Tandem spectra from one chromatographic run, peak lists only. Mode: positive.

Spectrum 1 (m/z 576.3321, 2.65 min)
119.0846; 23
133.0649; 5
184.0712; 4
243.0987; 2
263.1272; 10
307.1200; 4
397.2007; 11
411.1757; 6
531.2740; 100
576.3273; 91

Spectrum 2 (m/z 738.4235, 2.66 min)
101.1079; 1
102.0910; 3
102.1281; 21
525.1784; 1
581.2417; 11
637.3060; 31
659.2867; 2
736.0728; 1
738.4164; 100

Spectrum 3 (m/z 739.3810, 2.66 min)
102.0911; 10
102.1282; 51
103.0330; 5
103.0880; 13
103.1314; 10
526.1763; 3
553.2734; 3
581.2299; 5
582.2415; 26
637.3035; 18
638.3090; 100
659.3016; 5
661.3117; 3
737.0745; 3

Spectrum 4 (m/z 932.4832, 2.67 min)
279.1589; 2
581.2422; 9
637.3067; 100
654.3339; 53
932.4865; 12

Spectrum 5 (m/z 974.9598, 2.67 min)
581.2433; 12
637.3073; 100
638.3093; 14
639.3125; 7
640.3159; 3
654.3312; 25
655.3361; 3
659.2905; 68
660.2933; 5
966.4499; 5
974.9609; 86

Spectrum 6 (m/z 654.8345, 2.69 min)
337.0242; 6
393.0864; 6
469.1180; 3
525.1801; 18
526.1828; 4
581.2416; 61
582.2466; 17
637.3032; 100
638.3087; 59
654.8279; 3

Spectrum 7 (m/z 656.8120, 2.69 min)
337.0225; 3
393.0833; 2
525.1794; 6
526.1842; 4
527.1833; 9
581.2382; 30
582.2479; 8
583.2479; 35
584.2481; 3
637.3044; 93
638.3083; 4
639.3113; 100
640.3082; 14
648.2922; 3
654.3286; 16
656.8070; 34

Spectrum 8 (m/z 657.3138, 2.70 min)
527.1854; 3
528.1848; 5
581.2395; 7
582.2429; 7
583.2475; 9
584.2496; 26
616.1742; 9
637.3022; 22
638.3054; 18
639.3082; 6
640.3124; 100
654.3316; 3
655.3304; 3

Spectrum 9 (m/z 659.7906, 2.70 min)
659.2859; 100
659.7858; 12
660.2900; 36

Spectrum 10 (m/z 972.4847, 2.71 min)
581.2401; 14
637.3032; 100
638.3060; 8
654.3307; 46
655.3321; 3
972.4783; 34

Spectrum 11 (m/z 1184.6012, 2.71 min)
119.0850; 2
307.1156; 2
397.2007; 6
411.1798; 3
531.2719; 100
548.2994; 13
637.3036; 12
654.3289; 5
1184.5956; 46

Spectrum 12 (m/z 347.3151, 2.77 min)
59.0639; 8
69.0461; 19
89.0609; 21
98.9830; 14
123.0802; 5
133.0858; 11
151.0966; 100
174.1310; 10
177.9932; 4
220.9708; 11
240.9971; 5
285.0080; 7
286.9909; 5
298.2439; 6
302.9740; 13
306.2774; 12
312.2288; 5
329.2917; 5
330.0131; 19
330.0299; 7
330.0862; 9
330.2487; 5

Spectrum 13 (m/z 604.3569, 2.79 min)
74.0979; 12
119.0856; 3
133.0630; 1
184.0737; 1
263.1328; 1
307.1139; 1
325.2716; 12
326.2769; 13
397.2023; 1
411.1821; 1
441.3201; 2
487.2762; 1
517.2738; 1
531.2745; 14
544.1790; 1
544.2181; 1
546.3588; 2
569.3133; 1
587.3457; 1
604.3631; 100

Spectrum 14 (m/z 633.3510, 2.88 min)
59.0630; 4
102.1269; 3
103.0858; 5
219.1472; 2
433.1651; 2
498.1503; 7
531.2719; 2
555.1451; 2
557.1724; 2
560.1484; 4
571.1774; 13
573.1669; 2
573.2285; 2
615.1654; 3
615.1844; 3
616.1727; 71
633.3444; 100

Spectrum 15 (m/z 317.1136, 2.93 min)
59.0702; 1
98.9760; 1
101.0622; 1
102.0928; 1
102.1291; 1
128.9531; 4
210.9845; 1
211.0106; 1
254.9796; 1
256.9351; 1
256.9650; 15
257.9644; 1
257.9847; 1
258.1446; 1
258.2625; 1
264.1717; 1
274.9839; 1
282.2112; 1
299.1684; 2
299.2624; 1
300.2654; 1
317.1166; 100

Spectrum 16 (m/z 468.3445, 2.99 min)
88.1104; 1
123.1224; 1
133.0860; 1
142.0259; 1
173.0217; 1
269.2508; 1
279.1660; 1
283.1706; 2
311.2974; 1
327.3328; 3
407.2934; 1
415.3550; 3
425.3022; 13
433.3632; 1
433.3794; 1
433.4147; 2
450.3312; 11
451.3299; 1
451.3737; 2
451.3903; 1
451.4324; 1
468.3450; 100

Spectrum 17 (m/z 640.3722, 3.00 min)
59.0625; 1
88.1164; 1
101.1105; 2
102.1275; 19
175.0100; 1
499.1656; 1
505.1479; 1
532.2693; 1
539.2461; 1
539.2673; 2
543.0583; 1
543.0905; 1
553.3597; 1
580.1492; 1
580.4075; 1
584.2614; 1
605.4950; 1
623.2778; 3
623.3051; 1
623.3350; 1
623.4981; 1
640.3748; 100

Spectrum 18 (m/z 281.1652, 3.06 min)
58.0786; 2
121.0287; 6
122.0317; 3
123.0318; 3
149.0229; 56
150.0262; 88
151.0273; 100
206.0883; 8
207.0916; 21
281.1647; 29

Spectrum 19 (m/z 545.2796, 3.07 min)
165.0304; 3
183.0420; 14
229.0008; 32
379.1052; 12
435.1685; 100
545.2737; 57

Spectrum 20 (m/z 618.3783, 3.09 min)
88.0767; 1
88.1122; 31
119.0840; 2
500.1527; 1
531.2807; 10
545.1605; 2
545.2767; 1
558.1561; 1
558.1755; 2
559.1724; 13
573.3160; 1
601.3445; 1
618.3755; 100

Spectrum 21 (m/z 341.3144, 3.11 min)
59.0620; 100
85.0694; 20
102.0897; 7
141.0641; 5
149.0295; 7
152.0657; 22
165.0682; 9
167.0793; 6
214.9540; 9
215.0146; 4
228.0950; 9
229.0413; 2
247.0457; 5
257.2537; 9
296.9505; 13
301.1365; 40
301.1574; 18
323.2245; 25
341.3145; 99

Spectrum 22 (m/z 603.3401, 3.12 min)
59.0630; 5
119.0833; 1
229.0071; 3
325.2269; 4
435.1465; 1
435.1708; 3
435.1883; 1
439.2249; 1
521.2238; 1
586.3000; 4
586.3205; 1
603.3354; 100

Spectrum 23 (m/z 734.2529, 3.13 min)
616.1747; 100
638.1562; 4
674.2291; 22
734.2494; 13

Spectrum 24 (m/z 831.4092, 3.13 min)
184.0700; 3
301.1388; 11
553.2552; 100
813.5491; 3
831.4075; 33

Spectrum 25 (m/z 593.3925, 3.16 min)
59.0622; 10
161.1307; 5
164.9214; 3
251.0415; 9
277.2259; 3
280.2278; 3
301.1438; 6
307.1106; 30
315.1451; 4
315.1927; 3
363.1714; 100
419.2349; 69
475.2915; 47
511.2886; 4
549.1902; 4
558.4601; 10
575.3652; 4
575.4786; 4
576.3154; 4
576.3552; 8
576.4612; 6
576.4798; 12

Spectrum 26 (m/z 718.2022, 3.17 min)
616.1772; 100
617.1866; 16
658.1629; 3
718.2029; 22

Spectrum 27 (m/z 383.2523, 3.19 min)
301.1421; 15
323.2256; 100
324.2314; 4
341.2355; 4
383.2514; 75

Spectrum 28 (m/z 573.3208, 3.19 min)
119.0860; 8
133.0638; 2
133.0988; 4
158.1017; 1
161.1315; 19
175.1064; 2
229.0969; 1
263.1343; 3
441.2327; 2
472.1334; 3
472.1502; 6
529.2781; 2
555.4136; 2
556.2438; 4
556.3160; 29
573.3201; 100

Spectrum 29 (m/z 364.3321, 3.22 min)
253.2518; 3
255.2582; 7
323.2258; 100
327.2876; 4
329.2953; 47
341.2388; 3
347.3086; 27
364.3318; 7

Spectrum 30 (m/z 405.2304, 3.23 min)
323.2254; 100
341.2436; 4
345.2166; 3
364.2521; 8
405.2284; 25

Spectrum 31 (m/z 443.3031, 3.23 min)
309.2095; 84
323.2256; 100
324.2287; 4
327.2203; 4
341.2374; 4
383.2485; 36

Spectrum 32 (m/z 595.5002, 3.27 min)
59.0680; 6
184.0690; 63
185.0773; 22
252.0437; 13
308.1080; 19
317.1073; 37
317.1213; 64
317.1315; 9
421.2326; 16
442.3918; 6
449.2698; 17
488.0428; 45
542.4733; 18
554.2425; 19
554.2565; 6
554.2823; 19
560.4609; 64
560.4943; 95
577.4778; 6
578.4833; 25
578.5049; 25
595.4914; 100

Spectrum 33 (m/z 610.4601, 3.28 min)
184.0737; 7
419.2311; 2
534.4017; 8
552.4012; 100
593.3710; 10
610.4566; 19

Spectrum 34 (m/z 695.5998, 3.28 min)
59.0623; 2
350.3060; 5
351.3073; 100
580.5391; 38
617.1874; 3
635.4948; 4
695.5988; 28

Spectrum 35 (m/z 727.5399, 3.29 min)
309.2106; 12
323.2274; 4
383.2505; 9
443.2668; 24
607.4954; 5
667.5190; 100
727.5376; 18

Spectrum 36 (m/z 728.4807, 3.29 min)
309.2128; 8
310.2090; 6
323.2281; 3
324.2341; 3
383.2475; 4
384.2460; 5
443.2698; 14
444.2720; 9
545.4044; 3
545.4325; 3
608.4918; 4
667.5124; 7
668.5193; 100
669.4124; 6
728.4815; 68

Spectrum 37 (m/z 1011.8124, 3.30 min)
309.2146; 3
635.4908; 4
653.5171; 3
667.5190; 100
727.3748; 3
727.4730; 3
727.5375; 7
727.5687; 3
929.7610; 2
951.6277; 10
951.6694; 5
951.7250; 10
1011.8165; 99

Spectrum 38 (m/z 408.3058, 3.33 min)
71.0858; 3
113.1331; 3
149.0231; 100
167.0338; 15
221.1760; 6
250.1779; 6
261.1476; 3
279.1601; 11
307.2482; 3
367.2823; 2
391.2843; 68
408.3113; 13

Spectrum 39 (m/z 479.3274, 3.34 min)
59.0628; 19
88.0770; 1
88.1129; 37
89.1157; 8
149.0242; 1
164.0709; 1
176.0691; 1
217.1259; 1
391.2773; 2
413.2682; 1
419.2722; 1
419.3576; 1
443.3641; 2
443.3904; 1
461.3784; 5
461.4113; 1
477.8033; 2
479.3250; 100

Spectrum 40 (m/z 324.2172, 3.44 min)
87.0411; 3
112.0784; 5
121.0272; 4
146.0641; 8
149.0222; 100
181.0564; 9
205.0821; 41
223.1016; 2
241.1241; 8
279.1003; 11
279.1591; 46
282.1313; 5
289.2198; 3

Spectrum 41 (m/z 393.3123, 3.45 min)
71.0861; 5
113.1319; 5
114.1363; 4
149.0224; 100
150.0263; 91
151.0283; 54
167.0325; 12
168.0362; 15
169.0383; 10
263.1586; 5
280.1630; 10
281.1653; 19

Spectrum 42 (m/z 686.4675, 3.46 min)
149.0227; 22
167.0331; 7
205.0839; 9
261.1477; 2
279.1607; 33
391.2835; 100
408.3056; 3
686.4647; 14

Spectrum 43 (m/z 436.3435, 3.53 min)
57.0734; 1
88.1097; 1
89.0620; 2
113.1389; 2
119.0840; 1
149.0228; 41
167.0389; 8
184.0748; 3
195.1179; 1
195.1315; 2
261.0436; 6
261.1434; 5
279.1587; 9
377.1233; 12
391.2843; 50
391.3219; 3
395.0985; 3
401.2963; 1
419.3114; 3
419.3279; 2
419.3631; 6
436.3460; 100

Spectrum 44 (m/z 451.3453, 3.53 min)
59.0626; 33
60.0639; 6
60.0837; 1
60.0901; 1
71.0856; 1
88.1076; 1
173.0779; 4
173.0916; 4
301.1337; 4
350.2455; 2
359.2316; 1
392.2844; 3
451.3497; 100

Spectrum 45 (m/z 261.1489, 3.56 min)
98.9763; 100
99.9758; 17
99.9849; 34
119.0832; 7
124.1131; 7
139.9962; 11
140.0051; 24
141.0058; 35
152.1069; 8
158.0154; 16
158.9660; 16
158.9982; 53
159.0328; 41
159.9996; 84
164.9452; 16
198.9020; 22
200.0192; 13
200.9675; 18
201.0281; 7
219.9620; 9
243.1173; 33
244.1194; 20

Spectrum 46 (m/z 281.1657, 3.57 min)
121.0282; 3
122.0297; 4
123.0345; 3
149.0222; 59
150.0256; 88
151.0278; 100
205.0855; 4
206.0891; 9
207.0925; 22
281.1646; 32

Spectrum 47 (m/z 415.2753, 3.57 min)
59.0647; 1
88.1100; 1
91.0557; 1
119.0847; 16
135.0824; 2
142.0758; 1
189.0137; 1
209.0829; 1
295.1218; 1
295.1911; 1
295.2045; 1
302.1346; 1
302.1481; 1
303.1515; 2
334.1769; 1
352.1961; 1
397.2437; 1
397.2867; 1
397.3168; 1
415.2722; 100

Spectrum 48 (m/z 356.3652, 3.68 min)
59.0626; 100
69.0723; 5
72.0809; 3
85.0745; 4
88.1099; 19
133.0575; 4
149.0277; 16
161.0943; 18
177.0929; 8
190.0076; 5
249.1821; 14
249.1958; 8
251.9658; 4
253.1378; 19
321.2309; 9
339.2889; 16
339.3285; 7
339.3372; 4
356.3694; 28

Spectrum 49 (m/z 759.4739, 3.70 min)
163.1121; 2
184.0723; 3
217.1588; 7
219.1724; 31
220.0987; 3
250.0986; 1
260.1594; 1
266.9802; 1
301.1422; 1
306.1046; 3
306.1188; 2
346.1705; 1
413.2674; 1
468.2099; 6
482.2748; 2
524.2665; 23
630.3243; 5
630.3531; 1
686.3697; 6
686.4119; 1
742.4341; 4
759.4637; 100

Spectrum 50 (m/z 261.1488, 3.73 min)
98.9753; 100
98.9837; 39
99.9787; 35
100.0366; 14
139.9992; 33
141.0006; 32
158.9927; 31
159.0369; 36
159.9991; 9
177.0705; 9
244.1130; 44

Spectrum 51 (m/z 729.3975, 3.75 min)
59.0624; 5
413.2502; 1
451.2641; 1
451.2806; 1
451.3421; 1
611.1630; 2
616.1697; 13
616.1978; 5
729.3931; 100

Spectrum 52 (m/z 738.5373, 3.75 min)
88.1146; 4
126.0217; 4
319.2434; 6
337.2486; 9
348.3231; 8
355.2647; 7
462.2659; 32
480.2794; 100
498.2672; 3
498.2913; 29
616.2021; 5
651.3699; 3
697.2077; 3
697.2477; 9
720.5460; 4
738.5406; 36

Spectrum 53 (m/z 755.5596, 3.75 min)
126.0215; 4
337.2530; 6
355.2639; 6
462.2655; 29
480.2790; 100
498.2909; 50
720.5254; 3
738.5324; 40
755.5574; 48

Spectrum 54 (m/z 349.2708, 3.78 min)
71.0654; 1
119.0867; 1
127.1079; 1
128.9528; 2
149.0213; 1
149.1290; 2
195.1110; 1
239.2087; 2
240.2424; 1
267.1268; 2
286.8972; 5
286.9377; 2
296.9076; 4
296.9294; 3
314.2775; 3
314.2980; 4
314.9239; 4
314.9376; 3
331.9532; 7
332.2129; 1
332.2862; 2
349.2728; 100

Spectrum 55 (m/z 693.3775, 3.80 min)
59.0629; 3
301.1430; 4
302.1467; 5
303.1476; 2
413.2694; 8
414.2689; 13
415.2714; 13
631.1577; 1
633.1503; 2
633.1844; 1
633.2059; 1
633.2896; 1
693.3810; 100

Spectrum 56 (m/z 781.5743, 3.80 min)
126.0217; 3
184.0726; 10
185.0766; 2
337.2519; 5
355.2712; 2
462.2673; 25
480.2775; 100
496.2666; 4
498.2928; 54
746.5083; 3
746.5438; 3
764.4868; 2
764.5573; 40

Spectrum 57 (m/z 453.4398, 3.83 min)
59.0629; 28
62.0635; 1
62.9845; 2
88.1139; 3
149.0194; 2
151.1448; 1
173.1300; 2
253.1101; 1
364.2992; 1
393.2948; 2
409.8496; 3
413.2711; 17
417.3844; 4
435.1295; 3
435.2855; 1
435.3827; 4
435.4172; 11
436.2755; 1
436.3153; 8
436.3403; 1
436.3878; 5
453.4437; 100

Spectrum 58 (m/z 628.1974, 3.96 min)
207.0315; 5
223.0625; 22
241.0737; 3
266.9985; 14
281.0510; 16
297.0820; 7
341.0179; 15
355.0704; 77
371.1008; 100
389.1112; 2
429.0880; 15
445.1198; 25
593.1577; 8
611.1655; 6
611.3155; 2
628.1934; 79

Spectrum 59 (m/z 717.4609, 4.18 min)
119.0848; 2
120.0892; 1
149.0223; 1
184.0739; 1
286.1707; 1
326.3395; 1
391.2863; 1
392.2890; 1
431.2249; 1
432.2311; 2
481.2825; 5
499.2955; 1
540.2841; 1
564.2872; 2
565.2979; 1
566.3034; 6
614.1767; 1
615.1831; 8
616.1776; 29
655.1349; 1
700.3785; 21
717.4554; 100

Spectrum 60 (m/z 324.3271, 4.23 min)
86.0959; 2
149.0238; 9
187.1277; 1
205.0838; 3
223.1008; 1
279.0947; 2
279.1628; 10
282.9655; 1
289.1853; 3
307.2661; 1
324.3258; 100

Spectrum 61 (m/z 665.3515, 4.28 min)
111.0453; 3
117.0726; 2
119.0840; 21
131.0808; 3
133.0642; 19
235.1465; 6
237.1661; 32
279.1226; 6
307.1194; 6
395.1719; 2
395.2014; 3
411.1766; 13
411.1964; 2
429.1772; 2
429.1985; 2
441.1859; 7
441.2102; 3
545.2543; 8
603.4290; 7
607.4565; 4
663.1902; 2
665.3511; 100

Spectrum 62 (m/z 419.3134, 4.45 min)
57.0774; 2
71.0852; 10
85.1023; 6
127.1460; 12
149.0234; 47
167.0340; 8
184.0717; 5
251.2345; 10
252.2386; 16
275.1594; 7
275.1753; 4
293.1674; 3
293.1811; 8
301.1405; 3
356.8647; 2
361.2534; 2
378.1204; 2
378.1381; 3
384.3219; 2
402.3069; 2
402.3389; 6
419.3189; 100

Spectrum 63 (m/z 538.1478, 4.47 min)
167.9931; 3
177.0622; 5
207.0322; 35
209.0170; 3
223.0630; 90
225.0423; 3
281.0509; 100
283.0367; 3
297.0818; 17
299.0608; 17
326.9722; 4
341.0204; 3
387.2997; 2
387.3223; 5
401.3474; 5
415.0505; 4
417.0288; 4
480.2540; 5
503.1085; 9
503.3725; 3
521.1220; 57
538.1499; 67

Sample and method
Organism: Mus musculus
Time: 24 weeks of age
Strain: C57BL/6
Material: plasma
Treatment: high-fat diet, diet reversed to control
Dataset: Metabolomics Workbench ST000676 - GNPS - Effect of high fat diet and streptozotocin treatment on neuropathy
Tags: Metabolomics Workbench, ST000676, MS analysis
